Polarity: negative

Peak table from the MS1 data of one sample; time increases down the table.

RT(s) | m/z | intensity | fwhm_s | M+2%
506 | 134.895 | 9.1e0 | 3 | -
507 | 103.920 | 1.8e1 | 9 | -
507 | 174.879 | 1.9e1 | 7 | -
507 | 162.985 | 1.8e1 | 8 | -
507 | 114.937 | 1.5e1 | 9 | -
508 | 262.850 | 1.4e1 | 7 | -
508 | 187.977 | 8.1e0 | 6 | -
508 | 176.850 | 4.1e0 | 5 | -
509 | 134.989 | 1.4e1 | 7 | -
509 | 125.929 | 2.1e1 | 11 | -
509 | 218.870 | 1.3e1 | 5 | -
509 | 137.906 | 5.1e0 | 3 | -
510 | 162.980 | 1.4e1 | 3 | -
510 | 129.882 | 3.0e0 | 5 | -
510 | 112.990 | 9.1e0 | 9 | -
511 | 123.903 | 4.1e0 | 4 | -
511 | 143.936 | 3.0e0 | 6 | -
512 | 173.873 | 1.8e1 | 11 | -
512 | 187.857 | 1.3e1 | 6 | -
512 | 171.866 | 7.9e0 | 5 | -
512 | 189.858 | 6.1e0 | 4 | -
513 | 118.991 | 1.1e1 | 6 | -
513 | 123.908 | 6.5e0 | 3 | -
513 | 548.120 | 3.0e0 | 4 | -
513 | 206.974 | 3.1e1 | 15 | -
513 | 134.896 | 8.1e0 | 5 | -
513 | 136.892 | 5.1e0 | 5 | -
514 | 171.939 | 8.3e0 | 3 | -
514 | 198.871 | 4.1e0 | 6 | -
514 | 162.985 | 1.3e1 | 2 | -
516 | 117.929 | 3.1e1 | 27 | -
516 | 112.986 | 8.1e0 | 11 | -
517 | 145.931 | 2.5e1 | 10 | -
517 | 109.939 | 6.1e0 | 4 | -
517 | 142.934 | 3.0e0 | 4 | -
518 | 174.877 | 1.7e1 | 5 | -
518 | 161.909 | 5.8e0 | 6 | -
519 | 146.939 | 2.6e1 | 10 | -
519 | 125.871 | 6.1e0 | 4 | -
520 | 123.904 | 5.1e0 | 7 | -
